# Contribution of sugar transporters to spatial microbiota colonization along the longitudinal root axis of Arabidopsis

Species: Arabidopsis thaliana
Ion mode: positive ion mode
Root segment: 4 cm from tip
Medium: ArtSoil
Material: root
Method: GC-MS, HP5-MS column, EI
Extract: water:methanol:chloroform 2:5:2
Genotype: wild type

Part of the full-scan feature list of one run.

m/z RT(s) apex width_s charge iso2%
218.091 807 5.3e5 1 - -
450.229 807 3.8e5 1 1 21
219.084 807 2.4e5 1 - -
232.104 807 2.2e5 1 - -
305.154 807 1.9e5 1 1 13
191.099 807 1.4e5 2 1 8
149.058 807 1.2e5 2 - -
257.113 807 1.0e5 2 1 10
133.020 807 7.9e4 2 - -
233.107 807 6.1e4 1 - -
133.051 807 5.6e4 2 - -
169.074 807 5.2e4 2 1 -
131.040 807 4.9e4 2 - -
129.075 807 4.4e4 2 - -
143.058 807 4.2e4 2 - -
129.041 807 3.8e4 1 - -
292.145 810 3.1e4 2 1 13
295.094 813 9.6e4 2 1 10
204.107 825 3.7e4 2 1 8
429.105 826 1.2e5 2 1 30
341.031 826 5.2e4 2 1 24
355.083 826 5.1e4 2 1 23
221.093 826 3.7e4 2 1 13
204.107 831 8.8e4 1 1 9
191.099 831 5.3e4 2 1 9
217.086 833 3.8e4 5 1 10
273.108 833 4.3e5 2 1 9
147.071 833 2.9e5 3 1 -
73.049 833 2.8e5 2 1 -
347.130 833 1.3e5 2 1 15
375.126 833 1.1e5 2 1 15
363.161 833 8.7e4 2 1 14
465.179 833 6.1e4 2 1 21
183.054 833 5.9e4 2 1 -
211.050 833 5.9e4 2 1 -
257.077 833 5.1e4 2 1 15
149.058 833 4.6e4 2 - -
117.041 837 4.1e4 2 1 5
73.050 849 4.3e5 2 1 -
173.070 849 2.3e5 2 1 5
157.037 849 1.4e5 2 - -
316.116 849 1.4e5 2 1 10
157.068 849 1.1e5 2 - -
129.044 849 6.7e4 2 - -
290.135 850 5.0e4 2 1 12
245.112 854 1.8e5 3 1 9
217.110 854 3.3e4 6 - -
221.093 856 3.9e4 2 1 12
228.116 858 1.1e5 2 1 6
129.062 858 7.0e4 2 - -
213.092 858 5.1e4 2 1 6
217.110 861 4.3e4 2 1 -
173.070 863 3.5e4 2 1 6
217.115 864 9.3e4 2 1 9
307.169 865 3.8e4 2 1 16
275.123 868 3.9e4 2 1 -
292.145 868 3.0e4 2 1 16
205.115 868 3.5e4 2 1 10
217.114 868 8.1e4 3 1 -
73.050 868 6.3e5 2 - -
331.169 868 4.8e5 1 1 15
147.071 868 3.0e5 2 1 -
243.106 868 8.1e4 1 1 44
189.099 868 7.3e4 2 - -
316.144 868 6.2e4 1 - -
74.050 868 6.0e4 2 - -
259.126 868 5.6e4 2 - -
261.137 868 5.4e4 2 1 14
357.152 868 4.8e4 1 1 -
149.060 868 4.0e4 2 - -
146.087 868 3.7e4 2 - -
100.059 868 3.6e4 1 - -
131.044 868 3.3e4 2 - -
431.195 868 1.7e5 1 1 21
446.219 868 1.5e5 1 1 20
187.115 868 8.9e4 1 - -
188.102 868 8.1e4 1 - -
201.096 868 5.3e4 1 - -
100.025 868 3.5e4 2 - -
356.165 868 3.0e4 1 - -
428.207 871 3.6e4 2 1 24
518.261 871 6.9e4 2 1 27
129.076 873 3.6e4 2 - -
191.098 873 9.2e4 2 1 8
204.107 873 1.6e5 2 - -
295.129 874 3.1e4 2 1 11
319.170 878 6.1e5 2 1 14
73.050 878 5.9e5 2 1 -
147.071 878 4.3e5 2 1 -
205.115 878 2.5e5 2 1 8
217.115 878 1.7e5 2 1 9
160.085 878 1.6e5 2 1 5
157.074 878 1.4e5 2 1 6
129.077 878 1.1e5 2 - -
117.041 878 7.0e4 2 1 7
149.060 878 5.7e4 2 - -
229.116 878 5.0e4 2 1 34
189.084 878 4.1e4 2 - -
103.061 878 3.6e4 2 1 -
89.045 878 3.3e4 2 1 -
217.110 883 4.3e4 2 - -
204.107 883 3.6e4 2 - -
117.041 885 3.6e4 2 1 -
319.169 887 9.4e4 2 1 14
205.114 887 3.8e4 2 1 10
332.143 898 7.0e4 1 1 15
73.050 899 4.6e5 2 1 -
147.071 899 2.9e5 2 1 -
217.114 899 1.7e5 2 - -
191.098 899 1.1e5 1 1 8
204.107 899 8.6e4 2 - -
218.120 899 7.9e4 1 - -
129.076 899 6.9e4 1 - -
103.061 899 5.7e4 2 1 5
149.059 899 4.5e4 2 - -
451.235 899 4.5e4 2 1 19
291.137 899 4.2e4 2 1 15
435.203 899 3.9e4 1 1 21
243.127 899 3.8e4 1 1 -
319.166 899 3.0e4 2 1 16
281.061 900 9.4e4 2 1 16
503.126 900 4.7e4 2 1 38
429.105 900 4.1e4 2 1 29
221.093 900 3.8e4 2 1 13
341.031 900 3.5e4 2 1 22
355.083 900 3.1e4 2 1 24
73.049 913 1.3e5 2 1 -
217.113 913 4.6e4 2 1 10
204.106 913 1.8e5 2 1 8
191.098 913 1.1e5 2 1 8
293.203 919 3.4e4 2 1 7
117.040 920 3.5e4 2 1 5
73.049 925 1.9e5 2 1 -
305.152 925 4.5e4 2 1 25
292.144 926 1.3e5 2 1 14
217.114 926 7.8e4 2 1 11
319.169 926 7.0e4 2 1 16
333.149 926 4.1e4 2 1 17
205.114 926 3.5e4 2 1 9
221.092 928 3.5e4 2 1 12
117.041 931 1.1e6 2 1 4
313.268 931 7.3e5 2 1 6
73.050 931 5.7e5 2 1 -
75.029 931 5.4e5 2 - -
129.042 931 4.4e5 2 1 -
131.055 931 9.8e4 2 - -
145.073 931 9.8e4 2 1 -
328.291 931 6.9e4 2 1 7
331.278 931 6.8e4 2 1 6
132.064 931 6.8e4 2 - -
201.137 931 5.4e4 2 1 -
143.057 931 4.4e4 2 1 -
185.106 931 4.3e4 2 1 -
69.072 931 3.8e4 2 1 -
285.234 931 3.8e4 2 1 8
76.029 931 3.6e4 2 - -
95.088 931 3.5e4 2 1 -
81.072 931 3.4e4 2 1 -
133.069 931 3.1e4 1 - -
67.056 931 3.0e4 2 - -
217.114 931 5.7e4 2 1 9
361.181 931 8.9e4 2 1 15
159.074 952 2.5e5 2 1 -
258.128 952 6.3e5 2 1 5
243.104 952 2.0e5 2 1 5
129.062 952 7.4e4 2 - -
227.073 952 6.0e4 2 1 -
361.180 956 4.6e4 2 1 -
322.139 958 3.4e4 5 - -
319.168 959 4.9e4 5 1 -
217.115 959 3.2e5 4 1 9
147.071 959 2.2e5 7 1 -
205.113 959 4.9e4 4 - -
103.060 959 3.5e4 5 1 6
149.059 959 3.2e4 6 - -
73.049 959 4.6e5 5 1 -
361.181 959 2.9e5 1 1 16
204.107 959 9.8e4 2 - -
169.074 959 7.2e4 2 1 6
271.127 959 5.5e4 2 1 -
243.130 959 5.1e4 2 1 -
129.074 959 4.0e4 3 - -
191.098 959 3.3e4 2 1 9
305.153 967 4.8e5 2 1 14
73.049 967 4.0e5 2 1 -
217.115 967 3.9e5 2 1 9
147.071 967 2.9e5 2 1 -
318.161 967 2.8e5 2 - -
191.098 967 2.0e5 2 1 8
319.164 967 1.1e5 2 - -
265.119 967 9.6e4 2 1 14
432.214 967 7.4e4 2 - -
204.106 967 7.0e4 2 - -
433.219 967 6.0e4 2 1 18
320.162 967 4.6e4 2 - -
149.059 967 3.8e4 2 - -
133.052 967 3.8e4 2 1 10
367.172 967 3.5e4 2 1 -
129.075 967 3.5e4 2 - -
221.092 967 6.3e4 3 1 14
355.082 968 1.4e5 2 1 23
281.061 968 6.5e4 2 1 17
361.180 977 8.7e4 2 1 15
73.049 978 1.2e5 3 1 -
217.113 978 3.5e4 3 1 11
319.168 979 4.6e4 2 1 14
221.092 994 3.3e4 2 1 12
73.049 1004 8.5e4 8 1 -
67.056 1004 5.5e4 1 - -
81.072 1004 5.1e4 1 - -
337.268 1004 4.8e4 1 1 -
95.088 1004 3.1e4 2 - -
117.041 1006 4.5e4 3 1 5
129.041 1006 4.0e4 4 1 -
339.283 1006 3.4e4 2 1 7
79.053 1007 5.8e4 2 - -
333.151 1011 4.1e4 2 1 15
117.041 1016 6.0e5 2 1 4
341.301 1016 3.9e5 2 1 7
75.029 1016 2.9e5 2 1 5
73.049 1016 2.8e5 2 1 -
129.042 1016 2.5e5 2 1 -
145.073 1016 5.9e4 2 1 -
356.324 1016 5.6e4 2 1 8
359.311 1016 4.4e4 2 1 7
132.065 1016 3.8e4 2 - -
201.138 1016 3.4e4 2 1 -
299.082 1018 9.2e4 2 1 13
342.162 1018 7.5e4 2 - -
211.008 1018 5.8e4 2 1 8
227.040 1018 5.4e4 2 1 9
315.114 1018 5.2e4 2 1 -
587.215 1018 3.6e4 2 1 27
343.165 1018 3.4e4 2 - -
73.049 1024 8.0e4 2 1 -
333.149 1024 5.1e4 2 - -
253.109 1030 3.0e4 2 1 7
429.104 1030 1.4e5 2 1 27
355.083 1030 1.1e5 2 1 23
73.049 1030 1.0e5 2 1 -
221.092 1030 6.0e4 2 1 12
281.061 1030 5.9e4 2 1 17
341.030 1030 3.5e4 2 1 22
218.110 1036 3.3e4 1 1 8
221.092 1055 3.5e4 2 1 13
73.049 1068 1.0e5 2 1 -
387.155 1068 9.5e4 2 1 20
299.081 1068 7.0e4 2 1 14
73.049 1087 1.7e5 2 1 -
429.104 1087 1.3e5 2 1 28
281.061 1087 1.2e5 2 1 16
355.082 1087 1.1e5 2 1 23
221.092 1087 8.2e4 2 1 13
503.125 1087 7.1e4 2 1 34
341.030 1087 4.6e4 2 1 22
207.040 1087 3.7e4 2 1 -
318.160 1106 4.3e4 2 1 14
315.113 1106 3.7e4 2 1 14
383.383 1135 4.6e4 1 1 10
73.049 1139 2.1e5 3 1 -
217.114 1139 1.1e5 2 1 10
361.180 1139 1.0e5 1 1 16
172.121 1139 6.3e4 1 1 5
169.073 1139 3.1e4 1 - -
355.082 1141 2.0e5 2 1 22
281.061 1141 1.4e5 2 1 17
429.103 1141 1.1e5 2 1 28
221.092 1141 1.1e5 2 1 13
503.124 1141 6.1e4 2 1 35
207.040 1141 4.9e4 2 1 13
341.030 1141 4.8e4 2 1 23
117.040 1168 3.2e4 2 1 6
362.184 1190 5.0e6 2 - -
73.050 1190 4.9e6 2 1 -
217.115 1190 3.6e6 2 1 10
437.219 1190 3.5e6 2 1 23
363.181 1190 2.7e6 2 1 7
169.074 1190 2.3e6 2 1 5
147.071 1190 1.8e6 2 1 -
271.128 1190 1.8e6 2 1 11
243.132 1190 1.2e6 2 1 -
451.234 1190 8.3e5 2 1 22
319.169 1190 8.0e5 2 1 15
129.076 1190 6.7e5 2 1 -
191.098 1190 6.3e5 2 1 8
103.061 1190 4.8e5 2 1 4
331.169 1190 4.7e5 2 1 20
129.041 1190 4.3e5 2 1 22
230.123 1190 3.7e5 2 - -
257.111 1190 3.6e5 2 1 -
149.058 1190 3.2e5 2 - -
189.083 1190 3.0e5 2 1 -
75.038 1190 3.0e5 2 - -
450.226 1190 2.6e5 2 - -
245.120 1190 2.4e5 2 - -
347.163 1190 2.3e5 2 1 16
157.073 1190 2.3e5 2 1 11
229.116 1190 2.3e5 2 - -
117.041 1190 2.0e5 2 1 7
205.112 1190 1.9e5 2 - -
133.018 1190 1.8e5 2 1 -
143.058 1190 1.7e5 2 1 -
345.149 1190 1.6e5 2 1 -
155.081 1190 1.6e5 2 - -
215.099 1190 1.6e5 2 1 -
133.050 1190 1.5e5 2 1 -
305.153 1190 1.5e5 2 - -
231.117 1190 1.5e5 2 - -
291.136 1190 1.1e5 2 - -
259.121 1190 1.0e5 2 1 10
227.135 1190 1.0e5 2 - -
435.202 1190 9.9e4 2 - -
81.036 1190 9.8e4 2 1 -
203.096 1190 9.5e4 2 - -
183.057 1190 8.3e4 2 1 25
241.115 1190 7.5e4 2 - -
306.157 1190 7.4e4 2 - -
293.149 1190 7.1e4 2 1 -
109.032 1190 6.6e4 2 1 34
317.154 1190 6.4e4 2 - -
89.044 1190 6.1e4 2 1 -
441.215 1190 6.1e4 2 1 -
199.085 1190 5.9e4 2 1 -
439.391 1190 5.7e4 1 - -
255.097 1190 5.7e4 2 - -
153.077 1190 5.6e4 2 - -
247.123 1190 5.6e4 2 1 11
436.205 1190 5.5e4 2 - -
303.170 1190 5.4e4 2 - -
246.119 1190 5.3e4 2 - -
113.045 1190 5.1e4 2 - -
232.116 1190 4.9e4 2 - -
139.062 1190 4.6e4 2 - -
206.110 1190 4.6e4 2 - -
233.110 1190 4.4e4 2 1 17
101.044 1190 4.3e4 2 - -
150.056 1190 4.2e4 2 - -
181.074 1190 4.1e4 2 - -
292.139 1190 4.0e4 2 - -
141.075 1190 3.8e4 2 - -
464.240 1190 3.8e4 2 1 32
151.041 1190 3.7e4 1 1 -
463.234 1190 3.7e4 2 - -
163.093 1190 3.6e4 1 1 -
307.157 1190 3.5e4 2 1 -
127.061 1190 3.4e4 2 - -
374.187 1190 3.2e4 2 - -
173.067 1190 3.2e4 2 1 -
142.082 1190 3.1e4 2 - -
177.077 1190 3.1e4 2 1 14
373.181 1190 3.0e4 2 - -
201.110 1190 3.0e4 2 - -
361.187 1191 8.3e6 2 - -
221.093 1191 2.9e5 2 - -
204.106 1191 2.9e5 2 - -
207.042 1191 9.9e4 2 - -
69.035 1191 9.5e4 2 - -
222.093 1191 6.1e4 2 - -
223.089 1191 3.6e4 2 1 -
355.082 1191 2.6e5 2 1 22
429.104 1191 2.3e5 2 1 28
281.061 1191 1.6e5 2 1 17
341.030 1191 6.7e4 2 1 22
503.125 1191 5.9e4 2 1 34
295.116 1191 4.4e4 1 - -
361.180 1228 8.6e4 2 1 15
191.098 1228 3.1e4 2 1 9
204.106 1233 3.4e4 2 1 9
361.180 1233 3.4e4 2 1 16
355.082 1238 1.5e5 2 1 23
429.104 1238 1.5e5 2 1 29
281.061 1238 1.3e5 2 1 16
73.049 1238 1.2e5 3 1 -
221.092 1238 1.1e5 2 1 12
503.125 1238 6.0e4 2 1 36
341.030 1238 4.8e4 2 1 23
295.112 1238 3.1e4 2 1 18
361.180 1258 3.2e4 2 1 16
217.112 1258 3.1e4 2 1 10
361.180 1264 5.8e4 2 1 16
217.113 1264 5.0e4 2 1 10
355.082 1282 1.2e5 2 1 22
281.061 1282 1.0e5 2 1 17
429.104 1282 9.5e4 2 1 29
221.092 1282 7.9e4 2 1 14
503.125 1282 3.9e4 2 1 40
341.030 1282 3.9e4 3 1 24
204.106 1290 2.4e5 2 1 8
73.049 1290 1.4e5 2 1 -
217.113 1290 7.7e4 2 - -
191.098 1291 4.2e4 2 1 9
73.049 1310 1.4e5 2 1 -
324.168 1310 9.7e4 2 1 10
361.180 1310 7.4e4 2 1 16
217.105 1310 5.0e4 2 - -
191.097 1313 4.7e4 2 1 9
204.106 1313 3.0e5 2 1 8
217.112 1313 5.0e4 2 1 10
355.082 1323 8.7e4 2 1 22
281.060 1323 8.6e4 4 1 18
